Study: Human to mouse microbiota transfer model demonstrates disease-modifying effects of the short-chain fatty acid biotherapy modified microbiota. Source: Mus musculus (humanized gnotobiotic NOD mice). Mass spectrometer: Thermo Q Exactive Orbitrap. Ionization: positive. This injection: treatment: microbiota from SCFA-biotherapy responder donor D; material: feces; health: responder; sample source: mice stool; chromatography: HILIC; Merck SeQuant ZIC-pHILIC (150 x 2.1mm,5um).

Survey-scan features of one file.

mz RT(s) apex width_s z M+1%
182.0561 781 1.3e6 17 - -
147.0768 781 4.4e6 22 - -
226.0460 781 4.1e6 16 - -
282.0701 781 1.3e6 15 - -
330.1489 781 1.3e6 18 - -
385.1736 781 1.1e6 15 - -
569.1697 781 9.7e5 25 - -
260.1130 782 4.7e6 16 - -
234.1090 782 3.9e6 23 - -
119.0494 782 3.1e6 17 - -
323.0644 782 1.8e6 14 - -
232.1492 782 1.4e6 16 - -
208.1186 782 1.3e6 23 - -
314.1837 782 1.2e6 18 - -
147.0444 783 3.3e6 15 - -
169.0589 783 2.4e6 20 - -
260.0885 783 2.2e6 15 - -
161.0926 783 2.1e6 19 - -
299.0192 783 1.5e6 22 - -
306.1060 783 1.1e6 14 - -
192.1090 784 3.7e6 15 - -
248.0276 784 2.9e6 14 - -
308.1355 784 2.7e6 45 - -
297.1192 784 1.6e6 27 - -
209.1288 784 1.0e6 20 - -
307.6674 785 1.9e6 9 - -
188.1036 785 1.8e6 24 - -
261.1282 785 1.8e6 17 - -
184.0869 785 1.4e6 17 - -
409.1822 785 1.3e6 22 - -
417.2462 785 1.3e6 24 - -
182.0649 785 1.2e6 9 - -
215.1033 786 1.3e6 33 - -
331.1982 786 1.0e6 15 - -
281.1504 788 3.6e6 14 1 26
375.1995 788 1.9e6 15 - -
347.1248 788 1.7e6 40 - -
330.1161 788 1.3e6 24 - -
305.0846 788 1.0e6 27 - -
220.0823 790 2.7e6 19 - -
357.1788 790 2.4e6 19 - -
188.0359 791 4.7e6 17 - -
198.0767 791 2.4e6 24 - -
280.1398 791 2.1e6 28 - -
282.1199 791 1.9e6 16 - -
347.1940 791 1.3e6 23 - -
204.0984 791 3.4e6 23 - -
290.1231 791 1.8e6 34 - -
180.0775 791 1.5e6 16 - -
345.1783 791 1.2e6 15 - -
390.1075 792 1.9e6 19 1 21
314.1087 792 1.8e6 14 - -
149.0275 792 1.6e6 12 - -
163.0717 792 1.5e6 24 - -
225.0375 792 1.2e6 15 - -
190.1191 793 3.6e6 15 - -
389.2399 793 2.0e6 25 1 36
172.0674 793 1.6e6 16 - -
259.1042 793 1.3e6 19 - -
413.0730 793 1.0e6 20 - -
216.0872 794 2.8e6 52 - -
201.0877 794 1.7e6 37 - -
239.1509 794 1.6e6 15 - -
313.1152 794 1.4e6 18 - -
148.0431 795 2.9e6 14 - -
286.1763 795 2.1e6 17 - -
320.1458 796 3.2e6 38 - -
287.1241 796 2.2e6 32 - -
187.0720 796 1.1e6 40 - -
351.2511 796 1.1e6 27 - -
432.2104 796 1.1e6 33 - -
358.1361 796 9.7e5 23 - -
301.1029 797 2.5e6 21 - -
231.0981 797 2.3e6 69 - -
408.1186 797 1.5e6 19 - -
197.0905 798 2.7e6 17 - -
448.2066 798 1.0e6 20 - -
224.1135 799 1.9e6 25 - -
384.1525 799 1.6e6 17 - -
227.0646 800 2.5e6 16 - -
329.1475 800 1.4e6 20 - -
186.1607 800 1.1e6 17 - -
172.1198 800 1.1e6 54 - -
374.2401 801 3.9e6 24 - -
267.1346 801 2.9e6 19 - -
400.2414 801 1.3e6 9 - -
243.1457 802 2.0e6 33 - -
218.1589 802 1.3e6 16 - -
248.1136 802 2.7e6 64 - -
187.6242 802 1.3e6 13 - -
194.1031 803 4.5e6 25 - -
281.1117 803 1.1e6 26 - -
355.1863 803 1.1e6 6 - -
335.1354 803 9.9e5 21 - -
192.1239 804 1.7e6 32 - -
233.0639 804 1.2e6 28 - -
253.1554 804 1.1e6 25 - -
332.0958 805 2.1e6 21 - -
250.0928 805 1.1e6 20 - -
319.1508 806 2.1e6 21 - -
294.1450 806 1.9e6 15 - -
287.0998 806 1.6e6 19 - -
442.1440 806 1.4e6 28 - -
366.0644 807 3.8e6 20 1 12
296.0997 807 1.7e6 18 - -
314.1462 807 1.4e6 21 - -
324.6832 807 1.2e6 8 - -
351.1287 807 1.0e6 25 - -
310.1143 808 4.1e6 23 - -
249.1083 808 1.5e6 36 - -
332.1335 808 1.1e6 22 - -
399.2611 809 1.2e6 14 - -
306.1594 810 2.7e6 17 - -
333.2138 810 1.9e6 17 - -
272.1609 810 1.3e6 17 - -
177.5986 810 1.1e6 13 - -
211.0585 810 1.1e6 22 - -
370.1975 811 3.6e6 17 - -
370.0603 811 1.2e6 22 - -
193.0827 811 1.2e6 35 - -
177.0878 811 1.2e6 22 - -
228.0985 812 3.7e6 17 - -
402.1512 812 3.2e6 25 - -
436.2414 812 2.1e6 24 1 32
260.1610 812 1.3e6 14 - -
565.1555 812 1.3e6 22 - -
441.2356 813 2.0e6 23 - -
351.1582 813 1.8e6 17 - -
275.1607 813 1.6e6 28 - -
143.0819 813 1.5e6 16 - -
209.6191 813 9.9e5 21 - -
343.1690 813 1.3e6 16 - -
308.1209 813 1.1e6 15 - -
326.1323 813 1.1e6 26 - -
189.1241 814 4.8e6 18 1 13
296.1609 814 4.0e6 17 - -
202.1194 814 1.1e6 21 - -
364.1990 815 3.1e6 16 - -
298.1021 815 1.4e6 17 - -
299.1223 815 1.1e6 31 - -
254.0777 816 4.3e6 23 1 17
397.2451 816 2.4e6 26 - -
443.2745 816 1.9e6 43 - -
358.1616 816 1.2e6 16 - -
307.1002 816 1.2e6 28 - -
145.1088 816 1.1e6 53 - -
118.0865 817 5.0e6 15 - -
364.1490 817 3.4e6 17 1 14
325.1751 817 2.4e6 15 - -
303.2036 817 2.3e6 20 - -
332.1647 817 1.7e6 16 - -
303.1551 817 1.4e6 13 - -
361.2085 817 1.3e6 15 - -
331.6505 817 1.0e6 13 - -
360.2250 818 2.1e6 16 - -
326.1716 818 1.0e6 17 - -
278.1545 819 3.6e6 16 - -
135.0556 819 1.6e6 27 - -
231.1345 820 2.7e6 15 - -
303.1190 820 2.4e6 27 - -
212.0414 820 2.1e6 17 - -
384.2136 820 1.2e6 19 - -
190.0593 820 1.1e6 17 - -
112.0396 820 1.0e6 30 - -
168.0890 821 1.9e6 14 - -
360.0706 822 2.7e6 16 1 21
341.1839 822 1.7e6 25 - -
240.0984 823 2.2e6 23 - -
283.0423 823 2.1e6 22 - -
164.0923 824 4.3e6 20 - -
95.0602 824 2.3e6 16 - -
214.0719 824 2.2e6 49 - -
122.0239 824 1.0e6 22 - -
169.0742 824 3.1e6 15 - -
132.0658 824 2.9e6 17 - -
168.0966 824 1.7e6 12 - -
407.1664 824 1.4e6 41 - -
300.1674 825 2.6e6 18 - -
362.0660 825 1.1e6 21 - -
262.1125 825 9.8e5 13 - -
288.1213 826 2.3e6 30 - -
168.0921 826 2.0e6 13 - -
458.1888 826 1.8e6 20 - -
150.0766 826 1.4e6 17 - -
406.1317 826 1.1e6 20 - -
254.1139 826 1.0e6 21 - -
138.0553 827 1.8e6 16 - -
121.0687 828 1.7e6 13 - -
217.1067 828 1.4e6 17 - -
433.2047 828 1.1e6 15 - -
287.0880 828 1.0e6 20 - -
226.0715 829 4.0e6 44 - -
184.0722 829 2.3e6 22 - -
210.0404 829 2.0e6 14 - -
260.1723 829 1.8e6 16 - -
296.1349 829 1.5e6 29 - -
241.6403 829 1.1e6 16 - -
314.1352 830 1.3e6 13 - -
227.1396 830 1.2e6 17 - -
168.0577 830 1.1e6 6 - -
